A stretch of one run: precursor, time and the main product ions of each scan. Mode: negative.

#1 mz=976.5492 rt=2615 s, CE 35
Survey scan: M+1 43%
324.2638  6; 411.3634  8; 437.2884  3; 441.2892  6; 516.8583  3; 517.4927  13; 534.4526  79; 551.4191  32; 651.3970  2; 662.4855  7; 679.5440  2; 759.4410  2; 776.4907  100; 946.6205  53; 958.5349  31; 959.5391  25

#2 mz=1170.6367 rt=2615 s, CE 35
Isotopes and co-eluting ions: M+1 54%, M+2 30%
343.3381  18; 553.3883  29; 554.1456  22; 671.3138  13; 695.1864  9; 704.4568  15; 748.9091  32; 766.2982  100; 815.7391  11; 991.1178  13; 1107.7357  29; 1129.5112  12; 1152.1490  57; 1154.5070  62

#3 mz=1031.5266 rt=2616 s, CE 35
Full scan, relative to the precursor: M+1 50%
638.5676  4; 667.4684  3; 731.4652  7; 937.6566  15; 949.5378  3; 967.5826  100; 1001.5627  22; 1013.5081  6; 1016.6064  3

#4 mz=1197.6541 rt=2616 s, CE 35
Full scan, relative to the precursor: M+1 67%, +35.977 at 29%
417.2899  21; 580.5441  25; 735.1457  18; 792.2896  24; 793.7344  100; 811.3802  99; 876.3682  20; 897.1351  28; 1048.4907  69; 1059.1884  73; 1086.6539  57; 1099.6855  33; 1110.4648  16; 1153.7917  27

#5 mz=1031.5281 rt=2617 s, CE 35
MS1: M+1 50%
638.5309  3; 714.4178  2; 731.3610  6; 937.5861  15; 949.5756  3; 967.5597  100; 1001.5811  21; 1013.5172  5; 1016.4487  3

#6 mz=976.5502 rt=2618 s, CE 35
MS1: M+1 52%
324.2937  5; 411.3188  7; 441.3857  7; 517.3508  13; 518.4646  6; 534.4080  81; 535.4391  17; 551.4095  30; 552.4877  6; 662.4736  5; 679.4950  3; 776.5427  100; 777.4916  36; 946.6164  51; 947.6138  23; 958.6031  28; 959.5206  34; 960.6191  9

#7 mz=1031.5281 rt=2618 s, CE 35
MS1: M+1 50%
638.4653  5; 639.4581  2; 667.4670  3; 714.6691  2; 731.4374  8; 732.3947  5; 937.5553  12; 938.5830  16; 940.4741  2; 950.5306  4; 967.5605  100; 968.6467  96; 1001.5044  20; 1002.5236  20; 1013.6290  7; 1014.6129  5; 1016.6642  2; 1017.5569  2

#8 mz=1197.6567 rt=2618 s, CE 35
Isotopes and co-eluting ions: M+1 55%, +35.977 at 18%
792.4583  47; 835.3265  96; 876.6561  27; 1086.8353  54; 1109.5669  56; 1153.7498  100

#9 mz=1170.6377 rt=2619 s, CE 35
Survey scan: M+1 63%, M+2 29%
355.4409  55; 591.4333  18; 652.2731  22; 670.5794  19; 709.4819  26; 766.4498  42; 767.3422  36; 773.4630  11; 807.6906  14; 927.0962  66; 990.8734  100; 1040.5803  27; 1057.6130  26; 1139.6096  25

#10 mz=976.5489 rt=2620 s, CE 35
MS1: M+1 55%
324.3243  5; 411.3633  8; 437.4625  4; 441.3629  6; 517.2740  17; 518.4749  4; 534.4261  77; 535.4510  21; 551.4122  31; 552.4039  8; 662.4714  6; 776.5114  100; 777.5684  35; 946.6036  49; 947.5851  25; 958.7149  30; 959.5761  30; 960.6158  13

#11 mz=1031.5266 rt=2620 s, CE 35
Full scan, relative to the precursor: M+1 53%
638.4817  5; 714.4121  3; 731.4736  7; 732.5032  5; 937.5612  13; 938.6307  10; 949.5671  3; 950.4728  2; 967.5880  100; 968.5624  73; 1001.5428  21; 1002.5093  13; 1013.5381  6; 1014.5117  6; 1016.5769  3; 1017.4305  2

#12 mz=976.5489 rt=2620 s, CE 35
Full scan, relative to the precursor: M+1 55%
324.3627  5; 411.3709  6; 517.4202  9; 518.3974  15; 534.3794  54; 535.3904  67; 536.3724  13; 551.5117  20; 552.4202  23; 663.4673  4; 776.6943  39; 777.5226  100; 778.5309  30; 947.5551  72; 948.5206  21; 959.5483  37; 960.5738  48; 961.6316  9

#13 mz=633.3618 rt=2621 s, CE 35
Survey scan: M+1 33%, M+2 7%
186.0616  3; 212.1557  4; 222.1280  5; 229.1211  4; 239.1003  9; 240.2191  18; 257.2691  100; 392.3787  22; 402.3309  4; 420.3945  12; 503.4769  11; 520.5134  8; 527.3607  4; 572.4041  11; 598.4542  11; 599.4715  7; 615.5268  14; 616.4457  46

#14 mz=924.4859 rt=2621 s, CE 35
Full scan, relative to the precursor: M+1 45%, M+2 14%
309.2562  4; 440.4948  3; 508.5602  10; 552.4903  6; 599.3312  5; 680.4886  6; 728.4826  11; 795.5566  100; 862.5555  4; 880.6030  9; 906.4136  16

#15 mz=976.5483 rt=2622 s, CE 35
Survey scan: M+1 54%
324.3543  7; 411.3232  7; 437.4814  4; 441.2302  7; 517.3121  19; 518.3461  4; 534.3991  88; 535.4702  21; 551.4333  31; 552.3955  6; 662.4365  5; 776.5184  100; 777.6070  39; 946.5556  48; 947.5267  27; 958.7209  31; 959.5566  34; 960.6426  12

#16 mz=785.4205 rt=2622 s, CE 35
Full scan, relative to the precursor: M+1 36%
241.2250  2; 316.3062  3; 468.4022  2; 485.3447  11; 486.3445  2; 511.4766  9; 541.3695  17; 755.4926  100; 767.4539  19; 768.4807  3

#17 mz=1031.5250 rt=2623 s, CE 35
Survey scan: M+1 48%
638.4644  4; 731.4028  6; 732.3910  3; 785.4437  2; 937.5969  12; 938.6071  10; 949.5377  3; 950.5126  2; 967.5864  100; 968.5485  59; 1001.4728  21; 1002.6191  12; 1013.4988  5; 1014.4595  4; 1016.5203  2; 1017.5393  2

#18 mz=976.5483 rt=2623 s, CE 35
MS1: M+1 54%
412.3860  5; 517.3795  11; 518.4352  10; 534.4031  40; 535.3890  63; 536.4720  10; 551.3926  17; 552.4536  21; 553.4442  6; 663.5014  6; 776.4958  26; 777.5114  100; 778.5714  24; 947.5527  62; 948.6436  17; 959.5352  30; 960.5125  39; 961.5836  9

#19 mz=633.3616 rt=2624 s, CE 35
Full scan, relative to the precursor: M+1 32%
186.0950  4; 222.1418  4; 229.2311  4; 239.2073  6; 240.2290  16; 257.1486  100; 273.2383  7; 392.3015  31; 402.2719  6; 420.3422  15; 503.3735  10; 520.4343  13; 527.4282  4; 572.4343  9; 598.5351  11; 599.3998  4; 615.3618  6; 616.3839  66

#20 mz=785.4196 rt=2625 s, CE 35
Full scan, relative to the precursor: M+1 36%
241.2013  2; 316.2051  2; 468.2985  2; 485.3795  9; 511.3804  10; 541.4198  18; 755.5131  100; 767.5366  17

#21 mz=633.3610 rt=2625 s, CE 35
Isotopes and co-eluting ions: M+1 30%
212.1175  4; 222.0731  6; 229.1526  3; 239.1981  4; 240.1807  14; 244.1528  4; 257.2051  100; 273.0732  3; 348.3809  4; 392.4209  23; 420.3810  14; 503.4175  10; 520.3845  7; 572.5124  9; 598.4180  8; 599.3428  4; 615.5163  10; 616.4280  50

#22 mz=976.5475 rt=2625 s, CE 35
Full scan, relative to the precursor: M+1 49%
324.2957  6; 441.3142  6; 517.3812  7; 518.3672  11; 534.4261  40; 535.4561  57; 536.4464  10; 551.4266  17; 552.4318  23; 663.3947  5; 776.5086  27; 777.4983  100; 778.6463  24; 947.5178  60; 948.6451  20; 959.5320  32; 960.5666  43; 961.5864  9

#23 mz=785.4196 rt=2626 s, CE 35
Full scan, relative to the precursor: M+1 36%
241.1647  3; 316.3121  3; 468.3246  2; 485.3061  13; 486.4512  6; 511.3642  11; 512.4438  3; 541.3932  28; 542.3664  7; 738.4980  2; 755.4920  100; 756.5280  55; 767.4616  18; 768.5012  10

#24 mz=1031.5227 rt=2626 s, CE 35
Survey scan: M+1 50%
638.4280  3; 639.4535  4; 732.4324  6; 733.4724  4; 937.6410  3; 938.6473  14; 939.6489  8; 941.5249  3; 950.6581  3; 951.5948  2; 967.5841  22; 968.6150  100; 969.5857  49; 1002.5487  22; 1003.5115  14; 1014.4946  6; 1015.5618  5; 1017.5663  4

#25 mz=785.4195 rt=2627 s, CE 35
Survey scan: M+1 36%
316.2438  2; 468.4675  3; 485.3326  11; 486.4424  2; 511.3574  10; 541.3974  18; 755.4952  100; 767.4960  17; 768.5156  2

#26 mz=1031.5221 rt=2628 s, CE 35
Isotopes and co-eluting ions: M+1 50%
638.4158  3; 639.4934  4; 731.4193  4; 732.4860  4; 733.4748  6; 937.5746  5; 938.5638  12; 939.6426  17; 950.7969  3; 951.6228  4; 967.5605  34; 968.5505  84; 969.5591  100; 1002.5123  15; 1003.5330  27; 1014.4972  4; 1015.5951  8; 1018.5046  3

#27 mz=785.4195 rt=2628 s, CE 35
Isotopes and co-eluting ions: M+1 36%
241.1598  3; 316.2429  3; 485.3599  14; 486.3865  6; 511.3561  12; 512.3760  5; 541.3552  25; 542.3445  7; 738.6281  2; 755.5823  100; 756.4764  57; 767.4786  18; 768.4354  10

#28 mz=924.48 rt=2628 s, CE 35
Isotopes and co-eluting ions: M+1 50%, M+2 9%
309.2097  3; 312.2036  2; 440.3165  5; 456.3470  4; 508.5278  12; 552.3527  12; 680.5306  6; 728.6110  4; 795.4939  100; 880.6171  10; 906.4553  17

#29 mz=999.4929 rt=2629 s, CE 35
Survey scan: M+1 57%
423.2827  3; 477.4470  6; 560.2469  2; 592.4882  3; 607.4135  7; 657.4290  8; 770.4393  14; 866.5748  16; 884.5702  100; 955.5215  2; 981.5383  30

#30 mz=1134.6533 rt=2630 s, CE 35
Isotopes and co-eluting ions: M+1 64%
354.3434  18; 503.4639  8; 517.4353  5; 520.4539  6; 613.4744  5; 630.4606  5; 730.5709  100; 741.5592  2; 758.5247  46; 843.6377  8; 921.5128  5; 1116.5400  2

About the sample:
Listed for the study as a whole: food metagenome, blank sample
Acquired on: LTQ-FT (Thermo Fisher Scientific)
Sample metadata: food: Yogurt; organism: food metagenome
Data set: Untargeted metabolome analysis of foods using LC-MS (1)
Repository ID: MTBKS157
